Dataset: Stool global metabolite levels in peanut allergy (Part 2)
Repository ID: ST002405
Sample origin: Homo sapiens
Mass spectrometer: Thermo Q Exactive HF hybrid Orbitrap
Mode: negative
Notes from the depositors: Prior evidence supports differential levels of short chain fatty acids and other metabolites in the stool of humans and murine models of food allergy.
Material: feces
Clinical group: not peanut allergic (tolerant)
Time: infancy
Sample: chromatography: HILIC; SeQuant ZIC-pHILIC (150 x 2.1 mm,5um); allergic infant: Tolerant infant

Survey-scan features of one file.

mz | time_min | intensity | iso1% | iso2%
91.0390 | 0.05 | 9.4e4 | - | -
91.0026 | 0.08 | 2.9e5 | - | -
89.0384 | 0.10 | 2.0e5 | - | -
91.0387 | 0.10 | 8.4e4 | - | -
279.2327 | 0.13 | 1.8e5 | 15 | -
199.1698 | 0.13 | 1.6e5 | - | -
85.0284 | 0.13 | 1.4e5 | - | -
136.0761 | 0.13 | 1.2e5 | - | -
135.0445 | 0.13 | 1.1e5 | - | -
115.0391 | 0.13 | 1.1e5 | - | -
110.0716 | 0.13 | 1.1e5 | - | -
227.2012 | 0.13 | 8.3e4 | - | -
80.9641 | 0.13 | 6.7e4 | - | -
135.0655 | 0.13 | 5.9e4 | - | -
94.0288 | 0.13 | 5.8e4 | - | -
151.0394 | 0.13 | 5.3e4 | - | -
71.0128 | 0.13 | 5.2e4 | - | -
122.0239 | 0.13 | 5.0e4 | - | -
117.0185 | 0.13 | 4.8e4 | - | -
150.0555 | 0.13 | 4.5e4 | - | -
176.0347 | 0.13 | 4.4e4 | - | -
107.0357 | 0.13 | 4.2e4 | - | -
124.0009 | 0.13 | 3.6e4 | - | -
102.0551 | 0.15 | 1.5e5 | - | -
114.0552 | 0.15 | 1.0e5 | - | -
176.0711 | 0.15 | 1.0e5 | - | -
80.0107 | 0.15 | 9.8e4 | - | -
93.0002 | 0.15 | 9.7e4 | - | -
161.0450 | 0.15 | 9.4e4 | - | -
89.0082 | 0.15 | 6.4e4 | - | -
241.2168 | 0.15 | 6.1e4 | 19 | -
234.1689 | 0.15 | 4.7e4 | - | -
110.0713 | 0.15 | 4.6e4 | - | -
146.0241 | 0.15 | 3.7e4 | - | -
116.9276 | 0.25 | 5.3e4 | - | -
109.0398 | 0.27 | 5.2e4 | - | -
93.0178 | 0.27 | 3.9e4 | - | -
172.9573 | 0.36 | 3.7e4 | - | -
107.0354 | 0.42 | 4.7e4 | - | -
92.0205 | 0.49 | 7.1e4 | - | -
101.0234 | 0.49 | 5.2e4 | - | -
114.9354 | 0.49 | 4.6e4 | - | -
131.0706 | 0.49 | 4.0e4 | - | -
93.0178 | 0.51 | 4.3e4 | - | -
115.0392 | 0.53 | 4.6e4 | - | -
91.0389 | 0.68 | 7.2e4 | - | -
114.9354 | 0.71 | 4.1e4 | - | -
129.0550 | 0.75 | 5.4e4 | 6 | -
89.0084 | 0.80 | 4.0e4 | - | -
172.9573 | 0.80 | 3.6e4 | - | -
109.0398 | 0.95 | 5.0e4 | - | -
89.0387 | 0.95 | 4.0e4 | - | -
93.0178 | 0.97 | 4.1e4 | - | -
114.9353 | 1.04 | 4.1e4 | - | -
115.0392 | 1.04 | 3.9e4 | - | -
89.0384 | 1.08 | 3.8e4 | - | -
101.9798 | 1.10 | 3.7e4 | - | -
93.0003 | 1.15 | 4.0e4 | - | -
105.9350 | 1.19 | 4.0e4 | - | -
89.0084 | 1.23 | 3.7e4 | - | -
93.0178 | 1.32 | 4.7e4 | - | -
89.0386 | 1.37 | 3.7e4 | - | -
166.9567 | 1.39 | 2.7e5 | - | -
101.0234 | 1.43 | 4.2e4 | - | -
101.9798 | 1.43 | 4.2e4 | - | -
114.9354 | 1.43 | 4.1e4 | - | -
92.0205 | 1.46 | 7.2e4 | - | -
91.0389 | 1.51 | 4.9e4 | - | -
114.9354 | 1.53 | 4.5e4 | - | -
161.0449 | 1.55 | 3.6e4 | - | -
91.0388 | 1.62 | 4.4e4 | - | -
96.9687 | 1.64 | 9.4e4 | - | -
294.9034 | 1.75 | 1.5e5 | - | -
109.0398 | 1.75 | 4.6e4 | - | -
101.0234 | 1.75 | 4.2e4 | - | -
129.0549 | 1.75 | 4.0e4 | 6 | -
115.0392 | 1.82 | 3.8e4 | - | -
114.9353 | 1.84 | 4.2e4 | - | -
105.9350 | 1.89 | 4.1e4 | - | -
184.9674 | 1.95 | 1.6e5 | - | -
91.0388 | 1.95 | 4.2e4 | - | -
93.0178 | 2.02 | 3.9e4 | - | -
162.9595 | 2.04 | 1.7e5 | - | -
90.9703 | 2.04 | 8.7e4 | - | -
122.9666 | 2.06 | 2.9e5 | - | -
93.0003 | 2.06 | 4.0e4 | - | -
334.8960 | 2.13 | 1.0e5 | - | -
90.9703 | 2.13 | 7.9e4 | - | -
272.9216 | 2.15 | 6.3e4 | - | -
105.9350 | 2.15 | 4.7e4 | - | -
95.9791 | 2.17 | 4.8e4 | - | -
143.0707 | 2.24 | 1.2e5 | - | -
114.9354 | 2.24 | 4.2e4 | - | -
400.8676 | 2.26 | 9.5e4 | - | -
101.9799 | 2.28 | 4.0e4 | - | -
169.0976 | 2.35 | 6.0e4 | 9 | -
114.9353 | 2.35 | 4.6e4 | - | -
206.9494 | 2.35 | 4.5e4 | - | -
228.9316 | 2.37 | 2.8e5 | - | -
91.0388 | 2.39 | 4.9e4 | - | -
111.0190 | 2.42 | 1.1e5 | - | -
103.9979 | 2.42 | 6.5e4 | 12 | -
80.0107 | 2.44 | 9.7e4 | - | -
101.0598 | 2.50 | 8.8e4 | - | -
172.9573 | 2.53 | 4.9e4 | - | -
105.9349 | 2.55 | 3.8e4 | - | -
74.9896 | 2.59 | 5.8e4 | - | -
235.1699 | 2.64 | 5.7e4 | - | -
123.9012 | 2.64 | 4.6e4 | - | -
794.5088 | 2.66 | 6.7e4 | 43 | -
114.0551 | 2.66 | 3.8e4 | - | -
278.2252 | 2.69 | 4.3e4 | - | -
281.1323 | 2.71 | 1.7e5 | - | -
300.1400 | 2.71 | 6.7e4 | - | -
129.0549 | 2.71 | 4.7e4 | - | -
289.6217 | 2.71 | 3.9e4 | - | -
279.1166 | 2.74 | 1.4e5 | 18 | -
302.1376 | 2.74 | 6.1e4 | - | -
300.1220 | 2.74 | 4.1e4 | - | -
308.1373 | 2.77 | 2.4e5 | 32 | -
309.1456 | 2.77 | 2.0e5 | 35 | -
295.1297 | 2.77 | 1.0e5 | 29 | -
362.2368 | 2.77 | 7.1e4 | - | -
323.6266 | 2.77 | 4.7e4 | - | -
317.1246 | 2.77 | 4.6e4 | - | -
343.3213 | 2.77 | 4.2e4 | - | -
311.2957 | 2.77 | 4.1e4 | - | -
341.1956 | 2.77 | 4.0e4 | - | -
278.1085 | 2.77 | 4.0e4 | - | -
269.2487 | 2.80 | 3.0e5 | 21 | -
289.1199 | 2.80 | 2.2e5 | - | -
281.1631 | 2.80 | 1.6e5 | 20 | -
315.1271 | 2.80 | 1.4e5 | 35 | -
337.3111 | 2.80 | 1.1e5 | - | -
373.1686 | 2.80 | 1.1e5 | - | -
331.2638 | 2.80 | 1.0e5 | - | -
307.1299 | 2.80 | 1.0e5 | 49 | -
567.2994 | 2.80 | 1.0e5 | - | -
294.1221 | 2.80 | 9.7e4 | - | -
116.0708 | 2.80 | 9.4e4 | - | -
281.3315 | 2.80 | 9.1e4 | - | -
323.1684 | 2.80 | 8.9e4 | - | -
183.0104 | 2.80 | 7.4e4 | - | -
279.1487 | 2.80 | 7.2e4 | - | -
541.3207 | 2.80 | 6.4e4 | - | -
293.1324 | 2.80 | 6.1e4 | - | -
359.1532 | 2.80 | 6.0e4 | - | -
310.1349 | 2.80 | 5.9e4 | - | -
481.2631 | 2.80 | 5.8e4 | - | -
286.2228 | 2.80 | 4.3e4 | - | -
273.1168 | 2.80 | 4.1e4 | - | -
117.0185 | 2.80 | 3.9e4 | - | -
395.1895 | 2.83 | 2.7e5 | 22 | -
495.2785 | 2.83 | 2.0e5 | 35 | -
365.1638 | 2.83 | 1.9e5 | 22 | -
255.1590 | 2.83 | 1.7e5 | - | -
329.2485 | 2.83 | 1.2e5 | 32 | -
296.1093 | 2.83 | 1.2e5 | 52 | -
525.2528 | 2.83 | 1.1e5 | - | -
266.1087 | 2.83 | 9.1e4 | - | -
252.0931 | 2.83 | 8.1e4 | - | -
309.1271 | 2.83 | 7.9e4 | 62 | -
429.3734 | 2.83 | 7.9e4 | - | -
351.1843 | 2.83 | 7.6e4 | - | -
517.2998 | 2.83 | 7.6e4 | - | -
321.1737 | 2.83 | 7.3e4 | - | -
259.1009 | 2.83 | 7.3e4 | - | -
302.6031 | 2.83 | 6.6e4 | - | -
473.1855 | 2.83 | 6.5e4 | - | -
314.1195 | 2.83 | 4.7e4 | - | -
311.2698 | 2.83 | 4.3e4 | - | -
241.2171 | 2.85 | 2.5e5 | - | -
292.1323 | 2.85 | 2.2e5 | 42 | -
273.0803 | 2.85 | 2.2e5 | 34 | -
555.3359 | 2.85 | 1.7e5 | 33 | -
281.3345 | 2.85 | 1.6e5 | - | -
286.1060 | 2.85 | 1.6e5 | 40 | -
283.1372 | 2.85 | 1.6e5 | - | -
265.1475 | 2.85 | 1.5e5 | - | -
277.2175 | 2.85 | 1.4e5 | - | -
324.1321 | 2.85 | 1.3e5 | 51 | -
323.1244 | 2.85 | 1.1e5 | - | -
326.3064 | 2.85 | 1.1e5 | - | -
281.1139 | 2.85 | 8.8e4 | - | -
279.3184 | 2.85 | 7.7e4 | - | -
543.2993 | 2.85 | 7.4e4 | - | -
551.3051 | 2.85 | 7.0e4 | - | -
301.6271 | 2.85 | 7.0e4 | - | -
267.1332 | 2.85 | 7.0e4 | - | -
331.1218 | 2.85 | 6.9e4 | - | -
493.2623 | 2.85 | 6.7e4 | - | -
123.9012 | 2.85 | 6.1e4 | - | -
308.1191 | 2.85 | 5.8e4 | - | -
302.1189 | 2.85 | 5.7e4 | - | -
293.0958 | 2.85 | 4.9e4 | - | -
280.1063 | 2.85 | 4.8e4 | - | -
327.2541 | 2.85 | 4.8e4 | - | -
292.6223 | 2.85 | 4.6e4 | - | -
275.6463 | 2.85 | 4.6e4 | - | -
312.2547 | 2.85 | 4.6e4 | - | -
536.5049 | 2.85 | 4.6e4 | - | -
297.6189 | 2.85 | 4.4e4 | - | -
291.1245 | 2.89 | 2.8e5 | - | -
300.3528 | 2.89 | 2.1e5 | - | -
255.3063 | 2.89 | 1.7e5 | - | -
571.3313 | 2.89 | 1.7e5 | 43 | -
569.3153 | 2.89 | 1.5e5 | 38 | -
509.2575 | 2.89 | 1.5e5 | 44 | -
277.1451 | 2.89 | 1.4e5 | - | -
261.1331 | 2.89 | 1.4e5 | - | -
499.2728 | 2.89 | 1.3e5 | - | -
275.1489 | 2.89 | 1.2e5 | - | -
553.3205 | 2.89 | 1.1e5 | 40 | -
246.1276 | 2.89 | 1.1e5 | - | -
409.1685 | 2.89 | 9.9e4 | - | -
106.0400 | 2.89 | 9.9e4 | - | -
281.1654 | 2.89 | 9.6e4 | - | -
385.2055 | 2.89 | 8.1e4 | - | -
361.2383 | 2.89 | 7.8e4 | - | -
341.3057 | 2.89 | 7.6e4 | - | -
307.6437 | 2.89 | 6.9e4 | - | -
521.3117 | 2.89 | 6.8e4 | - | -
441.2312 | 2.89 | 6.2e4 | - | -
274.1408 | 2.89 | 6.2e4 | - | -
315.2908 | 2.89 | 6.0e4 | - | -
237.1241 | 2.89 | 5.3e4 | - | -
288.1041 | 2.89 | 5.2e4 | - | -
491.3379 | 2.89 | 4.7e4 | - | -
537.2890 | 2.89 | 4.6e4 | - | -
322.1167 | 2.89 | 4.2e4 | - | -
269.2123 | 2.92 | 3.0e5 | - | -
295.2278 | 2.92 | 2.8e5 | 19 | -
303.1964 | 2.92 | 2.7e5 | - | -
293.1757 | 2.92 | 2.6e5 | - | -
302.1013 | 2.92 | 2.4e5 | - | -
399.2210 | 2.92 | 2.3e5 | 27 | -
293.1595 | 2.92 | 2.2e5 | - | -
271.1374 | 2.92 | 1.9e5 | - | -
311.2229 | 2.92 | 1.9e5 | - | -
298.2750 | 2.92 | 1.8e5 | - | -
278.6064 | 2.92 | 1.7e5 | - | -
328.1621 | 2.92 | 1.6e5 | - | -
285.2436 | 2.92 | 1.6e5 | - | -
369.1740 | 2.92 | 1.4e5 | - | -
585.3103 | 2.92 | 1.3e5 | - | -
285.1618 | 2.92 | 1.3e5 | 53 | -
225.1857 | 2.92 | 1.1e5 | - | -
573.3469 | 2.92 | 1.1e5 | - | -
267.1966 | 2.92 | 1.1e5 | - | -
280.6123 | 2.92 | 1.0e5 | - | -
583.2944 | 2.92 | 1.0e5 | - | -
337.2381 | 2.92 | 9.7e4 | - | -
274.1060 | 2.92 | 9.1e4 | - | -
293.2120 | 2.92 | 9.1e4 | - | -
557.3521 | 2.92 | 8.9e4 | - | -
213.1858 | 2.92 | 8.8e4 | - | -
286.6222 | 2.92 | 8.8e4 | - | -
188.0960 | 2.92 | 8.4e4 | - | -
298.1305 | 2.92 | 8.3e4 | - | -
524.2994 | 2.92 | 7.9e4 | - | -
459.2060 | 2.92 | 7.8e4 | - | -
425.1641 | 2.92 | 7.8e4 | - | -
541.2477 | 2.92 | 7.6e4 | - | -
115.0754 | 2.92 | 7.6e4 | - | -
443.2109 | 2.92 | 7.6e4 | - | -
289.1115 | 2.92 | 7.3e4 | - | -
374.2445 | 2.92 | 7.0e4 | - | -
279.3160 | 2.92 | 6.8e4 | - | -
507.3327 | 2.92 | 6.6e4 | - | -
377.2000 | 2.92 | 6.2e4 | - | -
557.3151 | 2.92 | 5.8e4 | - | -
555.2995 | 2.92 | 4.7e4 | - | -
475.2010 | 2.94 | 2.7e5 | 27 | -
226.1732 | 2.94 | 2.6e5 | 28 | -
240.1276 | 2.94 | 2.2e5 | 49 | -
214.1118 | 2.94 | 1.9e5 | - | -
248.1252 | 2.94 | 1.3e5 | - | -
333.1373 | 2.94 | 1.0e5 | - | -
513.2532 | 2.94 | 9.7e4 | - | -
441.1952 | 2.94 | 8.9e4 | - | -
273.0985 | 2.94 | 7.8e4 | - | -
497.2578 | 2.94 | 7.7e4 | - | -
383.1894 | 2.94 | 6.6e4 | - | -
244.0775 | 2.94 | 6.1e4 | - | -
267.1513 | 2.94 | 5.6e4 | - | -
575.4329 | 2.94 | 4.5e4 | - | -
233.6213 | 2.97 | 2.9e5 | - | -
241.1808 | 2.97 | 2.3e5 | - | -
298.1247 | 2.97 | 1.5e5 | - | -
299.2022 | 2.97 | 1.4e5 | - | -
294.1669 | 2.97 | 1.3e5 | - | -
297.1172 | 2.97 | 1.2e5 | - | -
291.6265 | 2.97 | 1.1e5 | - | -
336.6611 | 2.97 | 1.0e5 | - | -
265.1083 | 2.97 | 9.9e4 | - | -
267.0985 | 2.97 | 9.0e4 | - | -
311.1061 | 2.97 | 8.4e4 | - | -
515.2318 | 2.97 | 8.1e4 | - | -
399.1844 | 2.97 | 8.0e4 | - | -
261.0804 | 2.97 | 7.7e4 | - | -
335.2225 | 2.97 | 7.3e4 | - | -
196.0935 | 2.97 | 6.9e4 | - | -
286.1697 | 2.97 | 6.5e4 | - | -
349.1656 | 2.97 | 6.3e4 | - | -
229.1263 | 2.97 | 5.8e4 | - | -
239.0596 | 2.97 | 5.3e4 | - | -
299.6300 | 2.97 | 4.8e4 | - | -
313.2386 | 2.99 | 3.0e5 | 21 | -
100.9847 | 2.99 | 2.0e5 | - | -
587.3260 | 2.99 | 1.7e5 | - | -
308.6520 | 2.99 | 1.6e5 | - | -
543.2634 | 2.99 | 1.6e5 | 42 | -
282.1385 | 2.99 | 1.5e5 | 30 | -
428.2108 | 2.99 | 1.5e5 | - | -
243.1964 | 2.99 | 1.5e5 | - | -
276.1565 | 2.99 | 1.5e5 | - | -
291.6596 | 2.99 | 1.3e5 | - | -
414.1228 | 2.99 | 1.1e5 | - | -
247.6371 | 2.99 | 1.1e5 | - | -
383.1534 | 2.99 | 1.1e5 | - | -
229.1804 | 2.99 | 8.6e4 | - | -
261.1494 | 2.99 | 8.4e4 | - | -
203.1107 | 2.99 | 7.8e4 | - | -
228.1226 | 2.99 | 7.7e4 | - | -
523.3271 | 2.99 | 6.8e4 | - | -
601.3051 | 2.99 | 6.4e4 | - | -
268.1408 | 2.99 | 6.4e4 | - | -
304.1066 | 2.99 | 5.2e4 | - | -
292.1516 | 3.02 | 2.5e5 | 37 | -
239.0753 | 3.02 | 1.8e5 | 31 | -
291.1437 | 3.02 | 1.8e5 | 34 | -
300.1488 | 3.02 | 1.6e5 | - | -
311.1863 | 3.02 | 1.1e5 | - | -
215.1651 | 3.02 | 1.0e5 | - | -
412.1796 | 3.02 | 1.0e5 | - | -
284.6560 | 3.02 | 9.9e4 | - | -
309.2070 | 3.02 | 8.5e4 | - | -
308.6343 | 3.02 | 7.6e4 | - | -
266.0908 | 3.02 | 6.7e4 | - | -
185.1542 | 3.02 | 6.5e4 | - | -
457.2271 | 3.02 | 6.1e4 | - | -
213.1491 | 3.02 | 6.0e4 | - | -
379.2487 | 3.02 | 5.8e4 | - | -
280.6174 | 3.02 | 4.2e4 | - | -
265.0829 | 3.02 | 4.1e4 | - | -
442.1901 | 3.04 | 1.9e5 | 31 | -
455.2475 | 3.04 | 1.7e5 | - | -
290.1359 | 3.04 | 1.4e5 | 48 | -
300.6375 | 3.04 | 1.0e5 | - | -
452.2008 | 3.04 | 7.2e4 | - | -
243.1328 | 3.04 | 7.0e4 | - | -
197.1179 | 3.04 | 6.6e4 | - | -
493.3536 | 3.04 | 6.6e4 | - | -
200.0963 | 3.04 | 6.3e4 | - | -
293.6611 | 3.04 | 5.9e4 | - | -
509.3485 | 3.04 | 5.7e4 | - | -
581.2030 | 3.04 | 5.3e4 | - | -
226.0490 | 3.07 | 2.0e5 | - | -
169.1229 | 3.07 | 1.2e5 | - | -
228.1176 | 3.07 | 1.2e5 | - | -
386.1723 | 3.07 | 9.9e4 | - | -
356.2552 | 3.07 | 7.9e4 | - | -
377.2334 | 3.07 | 6.8e4 | - | -
281.0959 | 3.07 | 6.4e4 | - | -
603.3204 | 3.07 | 6.3e4 | - | -
285.1524 | 3.07 | 5.9e4 | - | -
345.2101 | 3.07 | 5.8e4 | - | -
470.2587 | 3.07 | 5.7e4 | - | -
547.4003 | 3.07 | 5.6e4 | - | -
332.1297 | 3.07 | 5.5e4 | - | -
269.1308 | 3.07 | 4.9e4 | - | -
307.1188 | 3.10 | 2.5e5 | - | -
319.1914 | 3.10 | 2.4e5 | 24 | -
298.1445 | 3.10 | 2.1e5 | - | -
515.2686 | 3.10 | 1.9e5 | 46 | -
219.1063 | 3.10 | 1.4e5 | - | -
254.6228 | 3.10 | 1.3e5 | - | -
353.2331 | 3.10 | 1.3e5 | - | -
256.1310 | 3.10 | 1.2e5 | - | -
451.2159 | 3.10 | 1.2e5 | - | -
401.1999 | 3.10 | 1.2e5 | - | -
375.2906 | 3.10 | 1.2e5 | - | -
299.1411 | 3.10 | 1.1e5 | - | -
242.1252 | 3.10 | 9.9e4 | - | -
535.3279 | 3.10 | 8.1e4 | - | -
285.2074 | 3.10 | 8.0e4 | - | -
287.2228 | 3.10 | 7.8e4 | - | -
305.1757 | 3.10 | 7.8e4 | - | -
448.2241 | 3.10 | 7.1e4 | - | -
589.3422 | 3.10 | 7.0e4 | - | -
201.0950 | 3.10 | 7.0e4 | - | -
351.2179 | 3.10 | 6.8e4 | - | -
283.1914 | 3.10 | 5.9e4 | - | -
349.2019 | 3.10 | 5.8e4 | - | -
259.1917 | 3.10 | 5.1e4 | - | -
284.1539 | 3.12 | 2.7e5 | - | -
219.1045 | 3.12 | 2.0e5 | - | -
344.1565 | 3.12 | 1.6e5 | - | -
335.1867 | 3.12 | 1.5e5 | - | -
328.1566 | 3.12 | 1.1e5 | - | -
